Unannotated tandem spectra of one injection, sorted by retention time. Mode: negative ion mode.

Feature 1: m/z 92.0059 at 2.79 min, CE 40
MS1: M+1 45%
60.656 999

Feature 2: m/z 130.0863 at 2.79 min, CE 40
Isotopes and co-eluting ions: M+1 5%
88.039 56
102.987 165
130.086 999

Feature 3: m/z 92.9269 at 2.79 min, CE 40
50.984 145
66.702 186
67.495 151
92.927 999

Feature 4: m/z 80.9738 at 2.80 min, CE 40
51.057 961
60.049 999
74.894 975
75.009 854

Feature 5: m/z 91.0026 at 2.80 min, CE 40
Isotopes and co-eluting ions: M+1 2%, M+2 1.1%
61.709 999

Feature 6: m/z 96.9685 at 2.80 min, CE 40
78.958 999
79.956 83

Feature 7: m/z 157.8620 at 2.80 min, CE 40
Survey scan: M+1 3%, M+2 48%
70.998 101
86.993 179
102.988 299
114.988 191
122.892 28
125.872 95
127.869 44
130.983 999
131.984 62
157.862 121

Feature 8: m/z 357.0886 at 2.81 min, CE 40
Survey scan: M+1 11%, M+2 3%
78.958 999
96.969 348
303.074 37
357.089 745

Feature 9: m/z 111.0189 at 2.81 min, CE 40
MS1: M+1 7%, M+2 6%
80.160 179
88.021 147
102.275 120
111.019 999

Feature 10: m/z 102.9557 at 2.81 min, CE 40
57.033 999
72.060 544

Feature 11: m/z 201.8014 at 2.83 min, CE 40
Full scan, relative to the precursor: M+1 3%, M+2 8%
80.071 45
123.877 90
129.004 312
156.998 415
158.000 40
164.835 999
166.832 417
201.802 899

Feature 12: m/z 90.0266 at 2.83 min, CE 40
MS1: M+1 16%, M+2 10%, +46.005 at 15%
60.413 188
69.979 135
84.439 141
90.027 999

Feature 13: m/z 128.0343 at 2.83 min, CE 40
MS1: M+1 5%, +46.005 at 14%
88.039 152
128.034 999

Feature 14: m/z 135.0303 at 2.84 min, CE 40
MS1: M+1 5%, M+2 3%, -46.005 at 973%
65.014 30
92.024 718
118.025 27
135.030 999

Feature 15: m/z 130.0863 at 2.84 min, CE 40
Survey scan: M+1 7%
88.039 68
102.988 141
130.086 999

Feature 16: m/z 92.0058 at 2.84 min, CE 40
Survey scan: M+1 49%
74.463 905
79.320 999

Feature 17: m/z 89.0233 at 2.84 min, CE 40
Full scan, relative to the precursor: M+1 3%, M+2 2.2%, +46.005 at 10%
71.013 22
87.008 14
89.023 999

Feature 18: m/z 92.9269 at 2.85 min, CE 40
64.444 213
67.610 193
80.158 269
82.708 203
92.927 999

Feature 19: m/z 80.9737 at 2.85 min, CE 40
56.985 950
59.076 999
66.911 821
76.990 970

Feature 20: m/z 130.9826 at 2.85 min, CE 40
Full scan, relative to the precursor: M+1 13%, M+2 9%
62.479 341
64.542 389
97.841 311
102.988 999
115.919 424

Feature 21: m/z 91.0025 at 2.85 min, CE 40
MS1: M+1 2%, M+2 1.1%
70.417 827
86.634 999
87.081 799

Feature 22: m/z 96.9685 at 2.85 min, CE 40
78.958 999
79.956 79

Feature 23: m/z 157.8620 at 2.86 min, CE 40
70.998 108
86.993 180
102.988 343
114.987 200
122.892 28
125.872 100
127.871 49
130.983 999
131.984 75
157.862 139

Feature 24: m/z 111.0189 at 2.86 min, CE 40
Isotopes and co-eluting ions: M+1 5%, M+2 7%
80.109 123
87.863 130
111.019 999

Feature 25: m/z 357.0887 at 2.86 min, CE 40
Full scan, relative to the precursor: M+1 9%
78.958 999
96.968 366
143.939 72
303.099 147
357.089 902

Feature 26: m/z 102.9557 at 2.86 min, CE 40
59.762 999

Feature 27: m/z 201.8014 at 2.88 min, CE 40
123.877 90
129.003 224
156.999 261
159.849 31
164.835 999
164.867 68
166.832 422
175.012 42
201.801 632

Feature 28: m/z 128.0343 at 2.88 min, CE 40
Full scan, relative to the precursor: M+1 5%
117.628 120
123.931 122
128.034 999

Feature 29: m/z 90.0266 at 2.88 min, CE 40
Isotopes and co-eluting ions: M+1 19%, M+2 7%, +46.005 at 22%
71.774 176
90.027 999

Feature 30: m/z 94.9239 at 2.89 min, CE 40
63.043 19
78.958 999
79.956 97
94.924 99

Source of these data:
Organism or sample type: Homo sapiens
MS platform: Thermo Q Exactive HF-X Orbitrap
Study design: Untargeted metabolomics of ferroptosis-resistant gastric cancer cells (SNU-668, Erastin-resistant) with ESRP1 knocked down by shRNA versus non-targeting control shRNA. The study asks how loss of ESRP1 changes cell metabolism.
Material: gastric cancer cells
Genotype: non-targeting control shRNA
Method: negative ion mode
Strain: SNU-668 Erastin-resistant
This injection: sample source: NC2
Dataset: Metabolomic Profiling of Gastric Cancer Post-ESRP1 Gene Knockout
